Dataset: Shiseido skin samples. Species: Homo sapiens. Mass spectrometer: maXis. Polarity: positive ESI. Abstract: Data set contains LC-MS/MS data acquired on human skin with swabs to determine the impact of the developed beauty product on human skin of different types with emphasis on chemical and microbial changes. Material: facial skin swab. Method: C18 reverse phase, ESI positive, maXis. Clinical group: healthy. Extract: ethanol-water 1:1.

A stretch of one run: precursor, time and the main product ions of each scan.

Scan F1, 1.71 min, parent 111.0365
m/z:79.016 rel_int:746
m/z:87.002 rel_int:672
m/z:88.024 rel_int:784
m/z:97.039 rel_int:1000
m/z:99.012 rel_int:821
m/z:109.018 rel_int:336

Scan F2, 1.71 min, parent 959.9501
m/z:376.893 rel_int:331
m/z:392.812 rel_int:108
m/z:475.859 rel_int:1000
m/z:586.841 rel_int:338
m/z:625.071 rel_int:81
m/z:720.872 rel_int:655
m/z:796.900 rel_int:128
m/z:875.592 rel_int:399
m/z:887.349 rel_int:351

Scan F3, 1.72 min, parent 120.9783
m/z:84.960 rel_int:1000
m/z:102.969 rel_int:483
m/z:103.022 rel_int:34
m/z:104.849 rel_int:60
m/z:120.981 rel_int:334

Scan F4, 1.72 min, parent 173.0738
m/z:84.958 rel_int:89
m/z:90.903 rel_int:147
m/z:111.040 rel_int:129
m/z:133.982 rel_int:117
m/z:144.001 rel_int:104
m/z:154.056 rel_int:123
m/z:155.103 rel_int:108
m/z:173.077 rel_int:1000

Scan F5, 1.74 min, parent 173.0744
m/z:115.971 rel_int:227
m/z:132.001 rel_int:197
m/z:154.051 rel_int:125
m/z:156.972 rel_int:322
m/z:157.083 rel_int:165
m/z:173.077 rel_int:1000

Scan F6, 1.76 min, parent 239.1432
m/z:89.061 rel_int:237
m/z:107.068 rel_int:38
m/z:125.023 rel_int:34
m/z:133.085 rel_int:1000
m/z:133.150 rel_int:44
m/z:134.090 rel_int:119
m/z:151.095 rel_int:103
m/z:172.003 rel_int:40
m/z:177.115 rel_int:191
m/z:181.087 rel_int:46
m/z:195.117 rel_int:71
m/z:212.951 rel_int:48
m/z:218.047 rel_int:44
m/z:221.140 rel_int:72

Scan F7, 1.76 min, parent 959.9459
m/z:159.930 rel_int:254
m/z:233.932 rel_int:1000
m/z:467.175 rel_int:916
m/z:691.709 rel_int:874
m/z:763.188 rel_int:1000
m/z:859.599 rel_int:254
m/z:866.857 rel_int:817
m/z:934.591 rel_int:944
m/z:941.987 rel_int:606
m/z:950.013 rel_int:972
m/z:957.958 rel_int:493
m/z:958.002 rel_int:718

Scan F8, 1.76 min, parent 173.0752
m/z:109.100 rel_int:101
m/z:116.965 rel_int:132
m/z:132.041 rel_int:160
m/z:150.003 rel_int:90
m/z:154.060 rel_int:121
m/z:162.005 rel_int:28
m/z:173.076 rel_int:1000

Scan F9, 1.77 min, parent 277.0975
m/z:163.027 rel_int:1000
m/z:198.038 rel_int:631
m/z:216.072 rel_int:500
m/z:233.070 rel_int:546
m/z:235.953 rel_int:715
m/z:236.951 rel_int:454
m/z:239.952 rel_int:492
m/z:242.940 rel_int:531
m/z:248.945 rel_int:638
m/z:251.081 rel_int:984
m/z:257.970 rel_int:338
m/z:259.068 rel_int:269
m/z:266.947 rel_int:746
m/z:275.105 rel_int:531

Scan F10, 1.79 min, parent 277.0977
m/z:147.023 rel_int:429
m/z:193.998 rel_int:832
m/z:207.053 rel_int:689
m/z:229.075 rel_int:487
m/z:230.925 rel_int:538
m/z:234.947 rel_int:1000
m/z:237.068 rel_int:538
m/z:251.117 rel_int:773
m/z:251.904 rel_int:605
m/z:258.873 rel_int:546
m/z:268.905 rel_int:790
m/z:274.899 rel_int:538

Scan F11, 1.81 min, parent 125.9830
m/z:84.961 rel_int:1000
m/z:99.000 rel_int:1000
m/z:120.982 rel_int:636

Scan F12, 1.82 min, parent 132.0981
m/z:113.961 rel_int:1000
m/z:132.099 rel_int:354

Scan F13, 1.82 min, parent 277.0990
m/z:118.085 rel_int:602
m/z:119.002 rel_int:534
m/z:163.030 rel_int:542
m/z:176.901 rel_int:729
m/z:207.062 rel_int:712
m/z:227.902 rel_int:627
m/z:235.947 rel_int:856
m/z:237.063 rel_int:483
m/z:240.958 rel_int:585
m/z:241.930 rel_int:678
m/z:251.079 rel_int:619
m/z:254.952 rel_int:542
m/z:259.920 rel_int:1000
m/z:275.118 rel_int:755

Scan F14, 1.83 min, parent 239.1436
m/z:89.061 rel_int:437
m/z:107.070 rel_int:34
m/z:108.075 rel_int:22
m/z:133.085 rel_int:1000
m/z:134.091 rel_int:41
m/z:135.092 rel_int:21
m/z:151.097 rel_int:120
m/z:159.115 rel_int:21
m/z:177.109 rel_int:172
m/z:179.139 rel_int:26
m/z:195.120 rel_int:72
m/z:195.153 rel_int:23
m/z:213.853 rel_int:40

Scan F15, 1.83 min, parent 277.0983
m/z:101.058 rel_int:804
m/z:189.043 rel_int:819
m/z:192.074 rel_int:782
m/z:198.960 rel_int:429
m/z:207.051 rel_int:459
m/z:220.089 rel_int:278
m/z:230.931 rel_int:849
m/z:249.103 rel_int:571
m/z:251.073 rel_int:293
m/z:260.929 rel_int:414
m/z:264.326 rel_int:1000
m/z:264.897 rel_int:879
m/z:266.959 rel_int:511
m/z:267.267 rel_int:384

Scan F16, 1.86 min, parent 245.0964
m/z:122.074 rel_int:160
m/z:198.132 rel_int:86
m/z:227.108 rel_int:126
m/z:237.113 rel_int:190
m/z:245.095 rel_int:1000

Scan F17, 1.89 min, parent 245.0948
m/z:170.963 rel_int:82
m/z:185.032 rel_int:20
m/z:188.075 rel_int:101
m/z:235.931 rel_int:152
m/z:245.099 rel_int:1000

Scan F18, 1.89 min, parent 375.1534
m/z:187.116 rel_int:595
m/z:310.870 rel_int:833
m/z:331.214 rel_int:1000
m/z:331.878 rel_int:762
m/z:338.883 rel_int:786
m/z:340.875 rel_int:810
m/z:346.087 rel_int:905
m/z:354.183 rel_int:381
m/z:373.215 rel_int:762

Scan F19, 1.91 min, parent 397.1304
m/z:148.057 rel_int:45
m/z:175.009 rel_int:56
m/z:190.055 rel_int:41
m/z:219.063 rel_int:52
m/z:263.076 rel_int:152
m/z:296.843 rel_int:47
m/z:297.905 rel_int:44
m/z:307.100 rel_int:159
m/z:316.130 rel_int:73
m/z:326.209 rel_int:39
m/z:348.890 rel_int:43
m/z:351.133 rel_int:1000
m/z:351.198 rel_int:42
m/z:352.138 rel_int:142

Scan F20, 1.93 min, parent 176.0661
m/z:100.990 rel_int:39
m/z:128.949 rel_int:41
m/z:132.041 rel_int:56
m/z:135.971 rel_int:52
m/z:138.949 rel_int:40
m/z:141.048 rel_int:69
m/z:152.992 rel_int:36
m/z:154.053 rel_int:73
m/z:157.056 rel_int:49
m/z:158.002 rel_int:55
m/z:158.965 rel_int:48
m/z:159.973 rel_int:76
m/z:163.971 rel_int:57
m/z:176.069 rel_int:1000

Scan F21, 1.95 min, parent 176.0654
m/z:106.990 rel_int:136
m/z:107.946 rel_int:215
m/z:141.037 rel_int:295
m/z:149.014 rel_int:266
m/z:154.056 rel_int:1000
m/z:158.967 rel_int:201
m/z:159.079 rel_int:147
m/z:161.087 rel_int:79
m/z:169.799 rel_int:54

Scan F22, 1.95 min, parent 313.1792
m/z:89.060 rel_int:70
m/z:101.056 rel_int:65
m/z:131.070 rel_int:70
m/z:133.087 rel_int:206
m/z:145.087 rel_int:81
m/z:163.095 rel_int:94
m/z:175.903 rel_int:64
m/z:195.131 rel_int:75
m/z:213.036 rel_int:63
m/z:215.889 rel_int:76
m/z:216.094 rel_int:81
m/z:251.155 rel_int:67
m/z:281.065 rel_int:107
m/z:313.182 rel_int:1000

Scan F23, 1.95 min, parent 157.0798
m/z:134.976 rel_int:62
m/z:138.006 rel_int:75
m/z:157.083 rel_int:1000

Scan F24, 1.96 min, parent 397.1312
m/z:86.090 rel_int:49
m/z:205.031 rel_int:43
m/z:207.054 rel_int:40
m/z:219.051 rel_int:45
m/z:263.081 rel_int:133
m/z:291.084 rel_int:43
m/z:291.344 rel_int:46
m/z:307.103 rel_int:253
m/z:308.105 rel_int:46
m/z:315.837 rel_int:35
m/z:340.364 rel_int:38
m/z:351.131 rel_int:1000
m/z:352.133 rel_int:236
m/z:353.137 rel_int:74

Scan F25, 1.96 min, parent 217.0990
m/z:154.945 rel_int:49
m/z:157.078 rel_int:106
m/z:159.047 rel_int:24
m/z:165.090 rel_int:28
m/z:176.981 rel_int:80
m/z:196.070 rel_int:119
m/z:197.011 rel_int:9
m/z:217.103 rel_int:1000

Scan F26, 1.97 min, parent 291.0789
m/z:123.044 rel_int:351
m/z:124.056 rel_int:104
m/z:127.045 rel_int:75
m/z:139.039 rel_int:1000
m/z:147.041 rel_int:103
m/z:151.037 rel_int:90
m/z:165.054 rel_int:287
m/z:169.047 rel_int:103
m/z:188.071 rel_int:63
m/z:223.872 rel_int:114
m/z:254.877 rel_int:104
m/z:261.025 rel_int:63
m/z:271.049 rel_int:65
m/z:291.081 rel_int:531

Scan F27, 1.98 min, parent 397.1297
m/z:159.051 rel_int:44
m/z:171.029 rel_int:36
m/z:175.031 rel_int:34
m/z:219.050 rel_int:50
m/z:237.059 rel_int:52
m/z:263.079 rel_int:133
m/z:277.149 rel_int:32
m/z:307.106 rel_int:212
m/z:351.131 rel_int:1000
m/z:351.246 rel_int:32
m/z:352.137 rel_int:156
m/z:352.176 rel_int:36
m/z:358.870 rel_int:35
m/z:366.872 rel_int:34

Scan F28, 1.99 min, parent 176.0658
m/z:96.996 rel_int:31
m/z:100.988 rel_int:33
m/z:101.016 rel_int:36
m/z:106.990 rel_int:25
m/z:132.044 rel_int:120
m/z:138.951 rel_int:44
m/z:141.050 rel_int:52
m/z:145.040 rel_int:28
m/z:149.092 rel_int:29
m/z:154.055 rel_int:226
m/z:156.959 rel_int:31
m/z:158.971 rel_int:29
m/z:167.063 rel_int:42
m/z:176.069 rel_int:1000

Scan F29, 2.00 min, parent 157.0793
m/z:84.959 rel_int:821
m/z:95.086 rel_int:642
m/z:103.971 rel_int:717
m/z:120.980 rel_int:812
m/z:143.987 rel_int:1000
m/z:147.007 rel_int:151

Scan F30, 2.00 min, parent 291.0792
m/z:123.045 rel_int:185
m/z:139.039 rel_int:805
m/z:139.137 rel_int:140
m/z:140.041 rel_int:289
m/z:147.039 rel_int:100
m/z:157.050 rel_int:101
m/z:161.058 rel_int:242
m/z:165.051 rel_int:208
m/z:165.102 rel_int:144
m/z:249.006 rel_int:90
m/z:249.071 rel_int:161
m/z:267.055 rel_int:95
m/z:282.088 rel_int:91
m/z:291.082 rel_int:1000

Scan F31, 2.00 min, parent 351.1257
m/z:131.071 rel_int:756
m/z:139.039 rel_int:694
m/z:139.051 rel_int:702
m/z:189.043 rel_int:855
m/z:200.996 rel_int:817
m/z:209.013 rel_int:748
m/z:232.992 rel_int:855
m/z:237.061 rel_int:603
m/z:242.033 rel_int:840
m/z:255.971 rel_int:702
m/z:263.079 rel_int:1000
m/z:292.991 rel_int:626
m/z:330.897 rel_int:717
m/z:331.884 rel_int:649

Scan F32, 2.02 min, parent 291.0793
m/z:123.042 rel_int:484
m/z:139.039 rel_int:1000
m/z:139.064 rel_int:133
m/z:143.048 rel_int:57
m/z:147.042 rel_int:153
m/z:151.039 rel_int:66
m/z:161.062 rel_int:201
m/z:163.043 rel_int:55
m/z:165.056 rel_int:354
m/z:207.062 rel_int:99
m/z:218.987 rel_int:60
m/z:233.079 rel_int:52
m/z:267.083 rel_int:55
m/z:280.901 rel_int:97

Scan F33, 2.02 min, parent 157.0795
m/z:98.975 rel_int:87
m/z:133.979 rel_int:114
m/z:150.907 rel_int:79
m/z:157.082 rel_int:1000

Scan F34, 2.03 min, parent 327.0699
m/z:151.045 rel_int:135
m/z:177.103 rel_int:167
m/z:213.039 rel_int:133
m/z:223.871 rel_int:163
m/z:233.116 rel_int:151
m/z:247.118 rel_int:1000
m/z:278.093 rel_int:187
m/z:308.913 rel_int:139
m/z:309.126 rel_int:145
m/z:311.160 rel_int:163
m/z:313.178 rel_int:181
m/z:316.856 rel_int:175
m/z:320.062 rel_int:218
m/z:325.187 rel_int:147

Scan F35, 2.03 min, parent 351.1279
m/z:131.070 rel_int:459
m/z:170.049 rel_int:716
m/z:174.056 rel_int:493
m/z:179.124 rel_int:554
m/z:220.897 rel_int:554
m/z:237.062 rel_int:662
m/z:263.081 rel_int:1000
m/z:267.853 rel_int:716
m/z:295.916 rel_int:622
m/z:309.051 rel_int:642
m/z:309.195 rel_int:750
m/z:314.878 rel_int:649
m/z:333.042 rel_int:541
m/z:349.193 rel_int:561

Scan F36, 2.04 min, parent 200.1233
m/z:95.085 rel_int:58
m/z:112.112 rel_int:96
m/z:154.121 rel_int:1000
m/z:155.127 rel_int:78
m/z:158.969 rel_int:23
m/z:172.139 rel_int:28
m/z:181.084 rel_int:46
m/z:182.111 rel_int:29
m/z:188.077 rel_int:29

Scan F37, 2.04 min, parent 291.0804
m/z:119.057 rel_int:76
m/z:123.042 rel_int:422
m/z:139.039 rel_int:1000
m/z:139.128 rel_int:83
m/z:140.039 rel_int:114
m/z:147.045 rel_int:92
m/z:165.051 rel_int:177
m/z:179.070 rel_int:70
m/z:207.062 rel_int:108
m/z:215.023 rel_int:83
m/z:244.102 rel_int:167
m/z:249.077 rel_int:105
m/z:264.919 rel_int:84
m/z:289.129 rel_int:93

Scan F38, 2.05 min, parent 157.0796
m/z:84.980 rel_int:103
m/z:138.998 rel_int:100
m/z:157.083 rel_int:1000

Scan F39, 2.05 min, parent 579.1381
m/z:123.046 rel_int:207
m/z:247.059 rel_int:544
m/z:258.051 rel_int:203
m/z:287.051 rel_int:610
m/z:289.067 rel_int:754
m/z:291.086 rel_int:241
m/z:292.096 rel_int:294
m/z:302.096 rel_int:219
m/z:340.111 rel_int:210
m/z:351.136 rel_int:210
m/z:409.040 rel_int:267
m/z:409.090 rel_int:1000
m/z:410.098 rel_int:335
m/z:427.101 rel_int:670

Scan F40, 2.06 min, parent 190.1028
m/z:100.055 rel_int:97
m/z:127.097 rel_int:87
m/z:134.946 rel_int:86
m/z:144.102 rel_int:1000
m/z:144.980 rel_int:59
m/z:170.959 rel_int:59
m/z:172.099 rel_int:66

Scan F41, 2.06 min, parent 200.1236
m/z:95.085 rel_int:131
m/z:96.089 rel_int:33
m/z:112.110 rel_int:98
m/z:154.122 rel_int:1000
m/z:155.127 rel_int:102
m/z:200.127 rel_int:959

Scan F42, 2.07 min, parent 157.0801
m/z:97.994 rel_int:86
m/z:115.086 rel_int:98
m/z:116.073 rel_int:100
m/z:157.082 rel_int:1000

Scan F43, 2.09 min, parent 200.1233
m/z:95.085 rel_int:150
m/z:112.112 rel_int:155
m/z:154.122 rel_int:1000
m/z:154.171 rel_int:32
m/z:155.125 rel_int:111
m/z:182.114 rel_int:22
m/z:200.127 rel_int:895

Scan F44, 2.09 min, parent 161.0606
m/z:100.991 rel_int:21
m/z:113.033 rel_int:29
m/z:117.040 rel_int:48
m/z:117.998 rel_int:26
m/z:119.002 rel_int:28
m/z:124.951 rel_int:19
m/z:125.985 rel_int:35
m/z:126.044 rel_int:109
m/z:139.051 rel_int:333
m/z:143.998 rel_int:37
m/z:145.017 rel_int:57
m/z:148.055 rel_int:122
m/z:148.973 rel_int:23
m/z:161.064 rel_int:1000

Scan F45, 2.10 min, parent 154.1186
m/z:94.072 rel_int:142
m/z:97.989 rel_int:152
m/z:112.116 rel_int:130
m/z:114.966 rel_int:102
m/z:118.955 rel_int:134
m/z:124.995 rel_int:94
m/z:131.974 rel_int:141
m/z:134.987 rel_int:107
m/z:135.938 rel_int:110
m/z:154.122 rel_int:1000

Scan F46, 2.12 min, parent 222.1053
m/z:90.978 rel_int:31
m/z:131.033 rel_int:118
m/z:169.046 rel_int:51
m/z:184.977 rel_int:34
m/z:200.997 rel_int:73
m/z:205.017 rel_int:67
m/z:205.158 rel_int:102
m/z:219.848 rel_int:26
m/z:222.108 rel_int:1000

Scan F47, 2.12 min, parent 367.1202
m/z:189.039 rel_int:63
m/z:207.052 rel_int:62
m/z:233.067 rel_int:187
m/z:251.074 rel_int:99
m/z:277.094 rel_int:123
m/z:278.095 rel_int:24
m/z:321.122 rel_int:1000
m/z:322.123 rel_int:86
m/z:346.149 rel_int:21

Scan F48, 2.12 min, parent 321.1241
m/z:119.049 rel_int:20
m/z:136.074 rel_int:129
m/z:202.108 rel_int:27
m/z:241.932 rel_int:27
m/z:267.109 rel_int:22
m/z:276.153 rel_int:15
m/z:277.100 rel_int:37
m/z:288.923 rel_int:31
m/z:292.817 rel_int:19
m/z:304.134 rel_int:20
m/z:304.947 rel_int:27
m/z:319.144 rel_int:47
m/z:319.224 rel_int:15
m/z:321.129 rel_int:1000

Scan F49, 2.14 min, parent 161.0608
m/z:84.959 rel_int:24
m/z:95.025 rel_int:15
m/z:113.037 rel_int:22
m/z:114.090 rel_int:12
m/z:117.041 rel_int:21
m/z:119.000 rel_int:23
m/z:126.043 rel_int:64
m/z:135.049 rel_int:18
m/z:139.050 rel_int:249
m/z:145.017 rel_int:18
m/z:147.050 rel_int:14
m/z:148.057 rel_int:74
m/z:151.019 rel_int:15
m/z:161.064 rel_int:1000

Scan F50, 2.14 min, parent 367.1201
m/z:189.045 rel_int:62
m/z:190.046 rel_int:22
m/z:207.056 rel_int:51
m/z:215.057 rel_int:23
m/z:233.067 rel_int:180
m/z:234.079 rel_int:22
m/z:251.084 rel_int:80
m/z:252.130 rel_int:26
m/z:277.098 rel_int:208
m/z:278.106 rel_int:37
m/z:296.107 rel_int:20
m/z:321.121 rel_int:1000
m/z:322.126 rel_int:198
m/z:323.124 rel_int:35

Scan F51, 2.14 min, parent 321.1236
m/z:95.083 rel_int:371
m/z:101.057 rel_int:395
m/z:121.060 rel_int:302
m/z:136.075 rel_int:879
m/z:137.075 rel_int:423
m/z:174.019 rel_int:274
m/z:178.900 rel_int:391
m/z:260.853 rel_int:323
m/z:261.127 rel_int:415
m/z:276.091 rel_int:407
m/z:304.151 rel_int:399
m/z:315.064 rel_int:327
m/z:319.136 rel_int:1000
m/z:319.271 rel_int:278

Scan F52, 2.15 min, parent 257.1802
m/z:133.085 rel_int:1000
m/z:151.113 rel_int:416
m/z:198.922 rel_int:331
m/z:234.950 rel_int:721
m/z:235.047 rel_int:487
m/z:235.942 rel_int:383
m/z:236.947 rel_int:227
m/z:239.152 rel_int:370
m/z:239.730 rel_int:130
m/z:240.144 rel_int:565

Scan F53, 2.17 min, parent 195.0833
m/z:89.059 rel_int:58
m/z:110.073 rel_int:75
m/z:133.087 rel_int:125
m/z:138.065 rel_int:189
m/z:158.968 rel_int:190
m/z:170.970 rel_int:41
m/z:174.967 rel_int:78
m/z:176.980 rel_int:564
m/z:177.108 rel_int:52
m/z:179.091 rel_int:81
m/z:180.060 rel_int:30
m/z:195.085 rel_int:1000

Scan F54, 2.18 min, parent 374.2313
m/z:89.062 rel_int:59
m/z:101.058 rel_int:84
m/z:133.085 rel_int:182
m/z:134.043 rel_int:27
m/z:145.085 rel_int:96
m/z:177.111 rel_int:30
m/z:195.123 rel_int:33
m/z:207.120 rel_int:52
m/z:313.185 rel_int:29
m/z:357.214 rel_int:1000
m/z:358.214 rel_int:255
m/z:358.248 rel_int:35
m/z:359.206 rel_int:40
m/z:361.009 rel_int:27

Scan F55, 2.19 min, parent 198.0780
m/z:97.030 rel_int:50
m/z:110.034 rel_int:62
m/z:132.045 rel_int:80
m/z:141.046 rel_int:56
m/z:151.081 rel_int:44
m/z:154.055 rel_int:237
m/z:167.063 rel_int:42
m/z:168.108 rel_int:35
m/z:174.972 rel_int:35
m/z:176.071 rel_int:283
m/z:189.043 rel_int:33
m/z:192.977 rel_int:36
m/z:193.040 rel_int:66
m/z:198.082 rel_int:1000

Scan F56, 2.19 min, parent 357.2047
m/z:89.057 rel_int:422
m/z:101.057 rel_int:240
m/z:133.088 rel_int:1000
m/z:145.085 rel_int:572
m/z:151.096 rel_int:437
m/z:178.110 rel_int:204
m/z:189.107 rel_int:454
m/z:190.115 rel_int:250
m/z:195.122 rel_int:214
m/z:207.127 rel_int:630
m/z:233.904 rel_int:195
m/z:234.144 rel_int:212
m/z:251.149 rel_int:315
m/z:269.169 rel_int:254

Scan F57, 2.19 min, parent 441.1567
m/z:175.027 rel_int:24
m/z:207.053 rel_int:35
m/z:215.060 rel_int:25
m/z:219.054 rel_int:44
m/z:237.059 rel_int:24
m/z:263.076 rel_int:106
m/z:334.279 rel_int:32
m/z:351.134 rel_int:88
m/z:389.932 rel_int:25
m/z:395.158 rel_int:1000
m/z:396.158 rel_int:202
m/z:397.160 rel_int:47
m/z:410.988 rel_int:31
m/z:434.723 rel_int:26

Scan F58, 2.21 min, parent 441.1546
m/z:171.031 rel_int:36
m/z:207.048 rel_int:42
m/z:219.053 rel_int:63
m/z:237.068 rel_int:39
m/z:263.078 rel_int:148
m/z:264.091 rel_int:42
m/z:307.105 rel_int:120
m/z:351.134 rel_int:66
m/z:384.079 rel_int:28
m/z:390.419 rel_int:23
m/z:395.160 rel_int:1000
m/z:396.160 rel_int:127
m/z:397.166 rel_int:48

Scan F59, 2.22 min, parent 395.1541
m/z:120.082 rel_int:570
m/z:164.102 rel_int:414
m/z:175.021 rel_int:602
m/z:181.090 rel_int:516
m/z:219.060 rel_int:473
m/z:254.902 rel_int:425
m/z:296.110 rel_int:403
m/z:307.082 rel_int:575
m/z:330.858 rel_int:801
m/z:351.108 rel_int:451
m/z:351.127 rel_int:500
m/z:384.704 rel_int:516
m/z:393.169 rel_int:1000
m/z:393.208 rel_int:511

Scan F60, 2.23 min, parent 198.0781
m/z:95.043 rel_int:141
m/z:111.983 rel_int:36
m/z:145.046 rel_int:183
m/z:154.046 rel_int:177
m/z:156.049 rel_int:101
m/z:156.990 rel_int:141
m/z:158.000 rel_int:131
m/z:163.050 rel_int:191
m/z:167.061 rel_int:298
m/z:176.070 rel_int:1000
m/z:176.978 rel_int:147
m/z:177.016 rel_int:123
m/z:193.038 rel_int:286
m/z:194.984 rel_int:149
